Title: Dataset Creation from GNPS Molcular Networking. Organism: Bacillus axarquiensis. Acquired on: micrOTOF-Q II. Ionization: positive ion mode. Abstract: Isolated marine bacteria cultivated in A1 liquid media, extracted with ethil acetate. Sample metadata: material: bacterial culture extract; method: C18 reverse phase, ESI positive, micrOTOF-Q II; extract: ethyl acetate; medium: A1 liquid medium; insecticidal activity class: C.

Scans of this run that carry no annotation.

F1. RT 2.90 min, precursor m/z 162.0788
m/z:94.040, rel:310;
m/z:96.051, rel:364;
m/z:103.050, rel:558;
m/z:105.066, rel:945;
m/z:106.057, rel:364;
m/z:108.046, rel:496;
m/z:109.056, rel:349;
m/z:114.098, rel:418;
m/z:135.069, rel:472;
m/z:162.080, rel:999

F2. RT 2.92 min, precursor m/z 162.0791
m/z:86.056, rel:253;
m/z:91.021, rel:347;
m/z:103.049, rel:300;
m/z:105.066, rel:805;
m/z:117.068, rel:235;
m/z:118.040, rel:270;
m/z:119.030, rel:229;
m/z:120.037, rel:470;
m/z:121.049, rel:999;
m/z:135.062, rel:447

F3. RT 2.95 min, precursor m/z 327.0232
m/z:96.071, rel:876;
m/z:99.021, rel:824;
m/z:112.020, rel:771;
m/z:122.061, rel:806;
m/z:134.043, rel:999;
m/z:140.075, rel:876;
m/z:170.068, rel:911;
m/z:289.063, rel:806;
m/z:307.033, rel:911;
m/z:325.338, rel:824

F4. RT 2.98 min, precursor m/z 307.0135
m/z:97.018, rel:807;
m/z:122.058, rel:507;
m/z:127.083, rel:561;
m/z:148.040, rel:361;
m/z:150.973, rel:369;
m/z:155.078, rel:676;
m/z:156.969, rel:377;
m/z:285.043, rel:353;
m/z:291.142, rel:507;
m/z:305.104, rel:999

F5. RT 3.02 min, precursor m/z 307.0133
m/z:106.068, rel:530;
m/z:108.037, rel:510;
m/z:110.048, rel:609;
m/z:112.037, rel:520;
m/z:121.043, rel:809;
m/z:155.078, rel:999;
m/z:164.076, rel:530;
m/z:232.037, rel:500;
m/z:288.085, rel:510;
m/z:300.032, rel:590

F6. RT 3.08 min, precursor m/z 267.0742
m/z:98.066, rel:273;
m/z:98.980, rel:214;
m/z:100.106, rel:219;
m/z:110.063, rel:348;
m/z:119.039, rel:214;
m/z:143.058, rel:209;
m/z:152.063, rel:229;
m/z:181.028, rel:234;
m/z:185.999, rel:204;
m/z:267.072, rel:999

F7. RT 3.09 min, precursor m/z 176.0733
m/z:98.061, rel:442;
m/z:102.045, rel:433;
m/z:103.052, rel:999;
m/z:104.047, rel:198;
m/z:105.063, rel:345;
m/z:112.019, rel:226;
m/z:112.071, rel:253;
m/z:117.058, rel:331;
m/z:118.074, rel:281;
m/z:130.054, rel:230

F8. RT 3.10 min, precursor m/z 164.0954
m/z:93.030, rel:247;
m/z:94.038, rel:284;
m/z:105.062, rel:288;
m/z:107.029, rel:251;
m/z:108.038, rel:154;
m/z:119.034, rel:433;
m/z:120.038, rel:449;
m/z:121.044, rel:434;
m/z:122.057, rel:374;
m/z:164.095, rel:999

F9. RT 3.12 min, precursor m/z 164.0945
m/z:93.027, rel:307;
m/z:94.037, rel:340;
m/z:96.049, rel:163;
m/z:107.033, rel:200;
m/z:108.042, rel:478;
m/z:119.031, rel:311;
m/z:120.041, rel:679;
m/z:121.049, rel:999;
m/z:122.051, rel:470;
m/z:164.094, rel:731

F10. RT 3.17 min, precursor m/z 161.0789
m/z:89.033, rel:106;
m/z:103.053, rel:395;
m/z:115.052, rel:999;
m/z:116.055, rel:155;
m/z:117.058, rel:160;
m/z:120.041, rel:100;
m/z:130.065, rel:906;
m/z:131.072, rel:134;
m/z:132.085, rel:203;
m/z:140.047, rel:106

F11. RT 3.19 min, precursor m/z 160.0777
m/z:89.032, rel:299;
m/z:103.050, rel:995;
m/z:115.051, rel:999;
m/z:117.053, rel:432;
m/z:118.058, rel:206;
m/z:119.061, rel:185;
m/z:130.069, rel:617;
m/z:131.068, rel:251;
m/z:132.078, rel:492;
m/z:143.070, rel:217

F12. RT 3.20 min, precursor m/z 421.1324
m/z:91.049, rel:135;
m/z:97.020, rel:142;
m/z:107.047, rel:175;
m/z:125.068, rel:236;
m/z:127.005, rel:142;
m/z:267.056, rel:142;
m/z:287.045, rel:999;
m/z:295.092, rel:130;
m/z:305.041, rel:765;
m/z:328.060, rel:557

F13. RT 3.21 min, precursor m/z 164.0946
m/z:93.033, rel:173;
m/z:94.038, rel:300;
m/z:105.060, rel:266;
m/z:107.033, rel:236;
m/z:108.040, rel:423;
m/z:119.038, rel:284;
m/z:120.044, rel:416;
m/z:121.049, rel:999;
m/z:123.064, rel:145;
m/z:164.094, rel:665

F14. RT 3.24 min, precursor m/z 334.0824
m/z:96.044, rel:252;
m/z:105.074, rel:225;
m/z:108.058, rel:221;
m/z:121.062, rel:407;
m/z:218.006, rel:217;
m/z:271.038, rel:292;
m/z:280.073, rel:354;
m/z:289.065, rel:526;
m/z:299.066, rel:230;
m/z:317.063, rel:999

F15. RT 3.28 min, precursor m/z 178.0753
m/z:82.034, rel:155;
m/z:95.055, rel:152;
m/z:100.074, rel:164;
m/z:102.040, rel:190;
m/z:104.049, rel:158;
m/z:107.049, rel:999;
m/z:108.051, rel:223;
m/z:109.096, rel:158;
m/z:131.057, rel:252;
m/z:135.069, rel:229

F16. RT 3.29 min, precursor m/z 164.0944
m/z:93.027, rel:317;
m/z:94.040, rel:339;
m/z:96.051, rel:258;
m/z:105.063, rel:410;
m/z:108.050, rel:270;
m/z:119.034, rel:351;
m/z:120.042, rel:556;
m/z:121.051, rel:999;
m/z:122.064, rel:301;
m/z:164.096, rel:789

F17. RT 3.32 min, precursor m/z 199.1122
m/z:94.051, rel:339;
m/z:105.056, rel:320;
m/z:107.065, rel:295;
m/z:108.070, rel:440;
m/z:114.056, rel:295;
m/z:118.051, rel:339;
m/z:124.111, rel:352;
m/z:125.073, rel:999;
m/z:153.111, rel:402;
m/z:154.050, rel:283

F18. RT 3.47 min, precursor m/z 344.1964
m/z:100.109, rel:999;
m/z:101.112, rel:60;
m/z:109.071, rel:53;
m/z:120.051, rel:54;
m/z:125.079, rel:57;
m/z:259.024, rel:52;
m/z:296.153, rel:58;
m/z:305.054, rel:73;
m/z:311.108, rel:52;
m/z:342.269, rel:56

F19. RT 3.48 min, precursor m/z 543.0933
m/z:267.078, rel:436;
m/z:278.103, rel:223;
m/z:296.095, rel:559;
m/z:298.114, rel:698;
m/z:299.119, rel:485;
m/z:301.175, rel:397;
m/z:302.102, rel:617;
m/z:317.024, rel:617;
m/z:358.115, rel:244;
m/z:543.091, rel:999

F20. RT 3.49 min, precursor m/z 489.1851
m/z:121.078, rel:57;
m/z:125.071, rel:999;
m/z:126.069, rel:138;
m/z:153.107, rel:94;
m/z:181.106, rel:216;
m/z:182.100, rel:73;
m/z:245.097, rel:183;
m/z:267.085, rel:84;
m/z:317.020, rel:61;
m/z:375.110, rel:62

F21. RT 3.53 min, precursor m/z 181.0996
m/z:94.054, rel:307;
m/z:96.071, rel:330;
m/z:108.023, rel:446;
m/z:108.077, rel:254;
m/z:109.014, rel:207;
m/z:117.055, rel:369;
m/z:125.067, rel:999;
m/z:134.001, rel:269;
m/z:136.076, rel:307;
m/z:160.072, rel:369

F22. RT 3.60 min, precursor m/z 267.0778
m/z:94.057, rel:378;
m/z:96.043, rel:385;
m/z:98.977, rel:682;
m/z:107.051, rel:594;
m/z:109.061, rel:344;
m/z:111.039, rel:405;
m/z:113.025, rel:790;
m/z:124.070, rel:999;
m/z:136.077, rel:425;
m/z:265.117, rel:310

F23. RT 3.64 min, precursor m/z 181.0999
m/z:94.061, rel:370;
m/z:95.036, rel:241;
m/z:96.060, rel:253;
m/z:98.054, rel:306;
m/z:109.006, rel:253;
m/z:109.075, rel:400;
m/z:120.045, rel:217;
m/z:121.069, rel:264;
m/z:125.066, rel:999;
m/z:181.098, rel:805

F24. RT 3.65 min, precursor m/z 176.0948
m/z:92.038, rel:379;
m/z:93.050, rel:653;
m/z:103.053, rel:564;
m/z:104.043, rel:660;
m/z:115.054, rel:346;
m/z:121.074, rel:500;
m/z:124.077, rel:500;
m/z:128.023, rel:322;
m/z:130.060, rel:516;
m/z:131.063, rel:999

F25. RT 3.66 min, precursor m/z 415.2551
m/z:125.062, rel:210;
m/z:126.037, rel:397;
m/z:181.096, rel:193;
m/z:256.041, rel:147;
m/z:267.081, rel:188;
m/z:285.009, rel:207;
m/z:301.061, rel:171;
m/z:317.026, rel:300;
m/z:324.148, rel:133;
m/z:415.258, rel:999

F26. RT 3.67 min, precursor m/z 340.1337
m/z:94.061, rel:606;
m/z:96.042, rel:555;
m/z:105.065, rel:494;
m/z:107.050, rel:616;
m/z:130.075, rel:555;
m/z:148.070, rel:535;
m/z:257.012, rel:505;
m/z:298.039, rel:787;
m/z:317.021, rel:586;
m/z:322.114, rel:999

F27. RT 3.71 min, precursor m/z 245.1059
m/z:98.056, rel:134;
m/z:108.049, rel:33;
m/z:125.070, rel:999;
m/z:126.074, rel:53;
m/z:153.100, rel:70;
m/z:181.100, rel:427;
m/z:182.103, rel:71

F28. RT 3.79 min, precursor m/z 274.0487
m/z:100.073, rel:313;
m/z:107.046, rel:356;
m/z:111.072, rel:356;
m/z:111.960, rel:313;
m/z:113.064, rel:339;
m/z:123.080, rel:999;
m/z:126.060, rel:491;
m/z:132.068, rel:330;
m/z:217.959, rel:381;
m/z:254.077, rel:296

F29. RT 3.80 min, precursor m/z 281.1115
m/z:96.047, rel:97;
m/z:103.052, rel:84;
m/z:106.061, rel:90;
m/z:119.046, rel:93;
m/z:123.080, rel:999;
m/z:124.079, rel:345;
m/z:138.090, rel:101;
m/z:176.069, rel:86;
m/z:264.135, rel:130;
m/z:279.089, rel:109

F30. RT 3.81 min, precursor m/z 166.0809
m/z:94.052, rel:180;
m/z:103.054, rel:999;
m/z:105.050, rel:139;
m/z:108.067, rel:166;
m/z:116.049, rel:142;
m/z:120.077, rel:848;
m/z:121.079, rel:235;
m/z:122.066, rel:209;
m/z:125.101, rel:122;
m/z:133.059, rel:175

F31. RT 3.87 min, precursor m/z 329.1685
m/z:109.074, rel:999;
m/z:110.057, rel:443;
m/z:118.054, rel:368;
m/z:123.085, rel:475;
m/z:147.128, rel:331;
m/z:283.101, rel:350;
m/z:294.087, rel:387;
m/z:311.124, rel:318;
m/z:312.182, rel:418;
m/z:327.145, rel:743

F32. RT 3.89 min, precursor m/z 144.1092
m/z:85.010, rel:81;
m/z:98.006, rel:123;
m/z:99.024, rel:221;
m/z:101.073, rel:89;
m/z:112.018, rel:756;
m/z:113.031, rel:999;
m/z:114.043, rel:153;
m/z:115.017, rel:172;
m/z:119.066, rel:66;
m/z:126.036, rel:327

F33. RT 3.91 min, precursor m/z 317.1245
m/z:100.072, rel:999;
m/z:101.084, rel:192;
m/z:124.064, rel:139;
m/z:130.064, rel:579;
m/z:144.047, rel:186;
m/z:158.051, rel:148;
m/z:160.077, rel:220;
m/z:271.051, rel:180;
m/z:274.044, rel:184;
m/z:275.052, rel:241

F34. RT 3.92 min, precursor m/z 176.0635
m/z:93.054, rel:483;
m/z:94.059, rel:250;
m/z:100.072, rel:999;
m/z:104.046, rel:182;
m/z:118.058, rel:343;
m/z:121.063, rel:295;
m/z:129.063, rel:260;
m/z:130.067, rel:361;
m/z:132.072, rel:334;
m/z:158.055, rel:298

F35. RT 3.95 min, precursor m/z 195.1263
m/z:93.056, rel:594;
m/z:94.062, rel:459;
m/z:105.069, rel:522;
m/z:106.063, rel:801;
m/z:107.042, rel:450;
m/z:108.094, rel:585;
m/z:109.081, rel:999;
m/z:117.049, rel:477;
m/z:123.062, rel:459;
m/z:124.047, rel:468

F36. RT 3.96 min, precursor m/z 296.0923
m/z:108.040, rel:273;
m/z:110.030, rel:317;
m/z:111.083, rel:175;
m/z:120.054, rel:209;
m/z:135.026, rel:449;
m/z:153.040, rel:182;
m/z:277.144, rel:192;
m/z:278.088, rel:999;
m/z:279.127, rel:219;
m/z:294.108, rel:297

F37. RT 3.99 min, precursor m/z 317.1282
m/z:98.057, rel:152;
m/z:100.076, rel:520;
m/z:115.052, rel:188;
m/z:117.053, rel:200;
m/z:118.066, rel:213;
m/z:130.066, rel:999;
m/z:158.061, rel:240;
m/z:161.071, rel:158;
m/z:274.046, rel:294;
m/z:300.128, rel:218

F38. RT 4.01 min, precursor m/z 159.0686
m/z:100.018, rel:222;
m/z:100.073, rel:999;
m/z:101.078, rel:134;
m/z:103.051, rel:198;
m/z:115.053, rel:90;
m/z:116.072, rel:57;
m/z:117.988, rel:52;
m/z:129.058, rel:63;
m/z:130.064, rel:425;
m/z:144.075, rel:52

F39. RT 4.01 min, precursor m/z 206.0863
m/z:94.024, rel:586;
m/z:96.041, rel:332;
m/z:103.056, rel:729;
m/z:105.064, rel:729;
m/z:106.071, rel:548;
m/z:109.054, rel:914;
m/z:115.053, rel:420;
m/z:117.054, rel:825;
m/z:118.066, rel:351;
m/z:122.047, rel:999

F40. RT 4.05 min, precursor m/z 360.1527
m/z:95.045, rel:421;
m/z:110.064, rel:706;
m/z:256.103, rel:642;
m/z:294.158, rel:440;
m/z:297.139, rel:449;
m/z:313.119, rel:522;
m/z:315.102, rel:944;
m/z:323.043, rel:541;
m/z:342.196, rel:999;
m/z:358.142, rel:605

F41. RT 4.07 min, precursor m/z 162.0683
m/z:93.039, rel:111;
m/z:100.071, rel:445;
m/z:104.036, rel:60;
m/z:105.065, rel:223;
m/z:113.999, rel:64;
m/z:120.057, rel:999;
m/z:121.057, rel:121;
m/z:132.079, rel:77;
m/z:144.045, rel:71;
m/z:162.066, rel:86

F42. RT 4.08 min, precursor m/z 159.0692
m/z:100.021, rel:379;
m/z:100.071, rel:999;
m/z:102.040, rel:118;
m/z:103.052, rel:394;
m/z:112.012, rel:82;
m/z:115.072, rel:95;
m/z:120.058, rel:66;
m/z:129.059, rel:91;
m/z:130.064, rel:457;
m/z:131.068, rel:349

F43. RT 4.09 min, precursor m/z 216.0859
m/z:103.054, rel:503;
m/z:104.049, rel:651;
m/z:115.056, rel:289;
m/z:118.040, rel:888;
m/z:119.042, rel:278;
m/z:120.052, rel:592;
m/z:130.060, rel:999;
m/z:136.051, rel:888;
m/z:146.062, rel:311;
m/z:198.064, rel:355

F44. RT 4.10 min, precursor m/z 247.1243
m/z:99.089, rel:994;
m/z:101.064, rel:432;
m/z:108.066, rel:193;
m/z:110.065, rel:175;
m/z:113.033, rel:132;
m/z:127.083, rel:903;
m/z:130.063, rel:703;
m/z:155.114, rel:243;
m/z:158.056, rel:302;
m/z:183.110, rel:999

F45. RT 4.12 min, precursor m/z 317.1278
m/z:115.056, rel:231;
m/z:117.056, rel:144;
m/z:118.061, rel:206;
m/z:130.065, rel:999;
m/z:131.072, rel:193;
m/z:132.078, rel:169;
m/z:158.061, rel:410;
m/z:159.070, rel:155;
m/z:160.075, rel:243;
m/z:317.132, rel:183

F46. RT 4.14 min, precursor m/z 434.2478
m/z:99.091, rel:35;
m/z:110.058, rel:68;
m/z:126.099, rel:45;
m/z:127.085, rel:25;
m/z:154.088, rel:51;
m/z:155.113, rel:26;
m/z:263.164, rel:308;
m/z:271.076, rel:30;
m/z:314.110, rel:28;
m/z:434.246, rel:999

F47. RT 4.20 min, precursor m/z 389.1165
m/z:108.046, rel:552;
m/z:121.028, rel:204;
m/z:130.047, rel:373;
m/z:263.146, rel:197;
m/z:264.070, rel:999;
m/z:265.072, rel:306;
m/z:282.080, rel:844;
m/z:324.092, rel:218;
m/z:371.155, rel:338;
m/z:389.120, rel:682

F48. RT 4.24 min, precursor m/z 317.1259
m/z:105.065, rel:81;
m/z:117.056, rel:129;
m/z:118.063, rel:98;
m/z:130.066, rel:999;
m/z:131.067, rel:216;
m/z:132.080, rel:186;
m/z:158.065, rel:170;
m/z:159.069, rel:75;
m/z:160.078, rel:126;
m/z:317.126, rel:241

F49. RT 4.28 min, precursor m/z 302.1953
m/z:102.089, rel:999;
m/z:103.011, rel:49;
m/z:104.060, rel:55;
m/z:113.073, rel:44;
m/z:123.121, rel:46;
m/z:128.094, rel:47;
m/z:130.065, rel:83;
m/z:266.099, rel:55;
m/z:300.105, rel:118;
m/z:302.198, rel:899

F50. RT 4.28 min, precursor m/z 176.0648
m/z:96.950, rel:63;
m/z:97.078, rel:51;
m/z:101.049, rel:59;
m/z:102.045, rel:283;
m/z:103.053, rel:658;
m/z:105.062, rel:160;
m/z:106.052, rel:64;
m/z:115.053, rel:65;
m/z:122.078, rel:58;
m/z:130.065, rel:999

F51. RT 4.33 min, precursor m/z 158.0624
m/z:100.077, rel:226;
m/z:102.040, rel:308;
m/z:103.052, rel:559;
m/z:104.050, rel:169;
m/z:106.059, rel:177;
m/z:114.041, rel:284;
m/z:130.063, rel:999;
m/z:131.061, rel:452;
m/z:133.053, rel:189;
m/z:158.060, rel:358

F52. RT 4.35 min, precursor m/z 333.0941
m/z:105.038, rel:797;
m/z:108.043, rel:961;
m/z:109.059, rel:695;
m/z:111.043, rel:695;
m/z:113.026, rel:809;
m/z:126.047, rel:708;
m/z:136.071, rel:936;
m/z:162.090, rel:999;
m/z:282.078, rel:797;
m/z:331.154, rel:822

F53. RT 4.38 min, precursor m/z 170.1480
m/z:91.053, rel:712;
m/z:95.003, rel:468;
m/z:95.048, rel:584;
m/z:96.074, rel:595;
m/z:104.044, rel:733;
m/z:107.060, rel:563;
m/z:108.053, rel:723;
m/z:109.064, rel:999;
m/z:129.037, rel:627;
m/z:136.072, rel:574

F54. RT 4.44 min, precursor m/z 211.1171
m/z:94.060, rel:576;
m/z:95.055, rel:749;
m/z:96.075, rel:407;
m/z:108.078, rel:505;
m/z:114.087, rel:510;
m/z:115.051, rel:999;
m/z:117.053, rel:364;
m/z:118.058, rel:396;
m/z:126.046, rel:445;
m/z:138.070, rel:348

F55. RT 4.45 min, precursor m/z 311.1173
m/z:97.025, rel:999;
m/z:109.072, rel:436;
m/z:115.072, rel:392;
m/z:161.018, rel:420;
m/z:265.175, rel:480;
m/z:275.099, rel:574;
m/z:292.109, rel:679;
m/z:293.100, rel:469;
m/z:294.117, rel:447;
m/z:309.146, rel:618

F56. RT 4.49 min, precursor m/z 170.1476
m/z:96.063, rel:151;
m/z:97.059, rel:179;
m/z:98.102, rel:240;
m/z:102.043, rel:184;
m/z:107.062, rel:283;
m/z:108.068, rel:245;
m/z:109.070, rel:999;
m/z:110.056, rel:231;
m/z:117.054, rel:165;
m/z:122.076, rel:198

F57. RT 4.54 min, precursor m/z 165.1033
m/z:94.029, rel:327;
m/z:103.050, rel:323;
m/z:104.045, rel:192;
m/z:105.067, rel:999;
m/z:106.068, rel:384;
m/z:107.061, rel:362;
m/z:108.043, rel:222;
m/z:110.059, rel:331;
m/z:124.067, rel:270;
m/z:148.081, rel:188

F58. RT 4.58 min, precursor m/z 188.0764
m/z:97.008, rel:810;
m/z:99.021, rel:656;
m/z:106.064, rel:999;
m/z:107.072, rel:769;
m/z:112.020, rel:186;
m/z:138.036, rel:664;
m/z:139.044, rel:666;
m/z:140.051, rel:822;
m/z:152.053, rel:368;
m/z:170.064, rel:819

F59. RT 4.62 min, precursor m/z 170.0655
m/z:97.006, rel:999;
m/z:98.011, rel:382;
m/z:99.027, rel:464;
m/z:104.058, rel:311;
m/z:106.063, rel:752;
m/z:107.079, rel:417;
m/z:108.052, rel:311;
m/z:124.028, rel:288;
m/z:139.089, rel:394;
m/z:140.049, rel:323

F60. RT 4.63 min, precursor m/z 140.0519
m/z:91.033, rel:118;
m/z:94.059, rel:293;
m/z:96.040, rel:99;
m/z:104.049, rel:148;
m/z:107.057, rel:164;
m/z:108.015, rel:47;
m/z:108.072, rel:241;
m/z:109.074, rel:309;
m/z:121.071, rel:999
